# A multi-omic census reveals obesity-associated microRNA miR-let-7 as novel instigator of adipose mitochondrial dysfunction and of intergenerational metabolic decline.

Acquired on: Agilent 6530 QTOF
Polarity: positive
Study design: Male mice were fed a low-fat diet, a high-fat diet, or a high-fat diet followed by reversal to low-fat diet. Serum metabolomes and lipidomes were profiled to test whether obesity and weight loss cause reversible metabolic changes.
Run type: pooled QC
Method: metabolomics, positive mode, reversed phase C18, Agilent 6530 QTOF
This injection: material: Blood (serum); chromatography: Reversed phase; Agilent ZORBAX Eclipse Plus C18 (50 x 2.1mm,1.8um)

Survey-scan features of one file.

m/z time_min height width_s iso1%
264.0736 1.33 7.7e2 14 -
200.0496 1.33 6.5e2 16 -
74.0611 1.37 1.4e3 7 -
166.0861 1.41 1.1e3 13 -
185.9883 1.41 6.5e2 22 -
102.0528 1.45 1.3e3 27 -
694.1357 1.47 1.1e3 23 -
925.0141 1.47 5.7e2 16 -
140.9892 1.51 9.2e2 19 -
90.5056 1.51 8.8e2 20 -
139.9645 1.51 7.4e2 20 -
102.1283 1.51 5.8e2 31 -
202.0297 1.55 1.8e3 22 -
178.1211 1.55 1.4e3 30 -
161.0015 1.55 1.2e3 22 -
133.9268 1.55 9.0e2 68 -
280.9956 1.55 8.1e2 20 -
163.1113 1.55 5.3e2 8 -
146.1131 1.55 4.7e2 22 -
193.9331 1.55 3.9e2 13 -
96.9618 1.59 5.6e2 11 -
112.0496 1.65 1.9e3 11 -
716.1227 1.65 9.2e2 83 -
183.9844 1.65 6.2e2 20 -
695.1450 1.65 5.0e2 40 -
186.0781 1.69 1.0e3 31 -
90.9766 1.69 4.6e2 14 -
925.0056 1.69 3.8e2 9 -
208.0638 1.73 1.0e3 18 -
217.1045 1.73 5.9e2 9 -
195.1245 1.73 5.6e2 13 -
194.1178 1.74 1.8e3 28 -
224.1286 1.74 1.3e3 16 -
233.0243 1.74 1.1e3 4 -
159.9644 1.74 6.2e2 11 -
103.0374 1.74 1.2e3 11 -
348.0635 1.74 6.7e2 11 -
104.0680 1.74 6.4e2 26 -
242.1585 1.74 6.3e2 14 -
613.1500 1.74 6.1e2 16 -
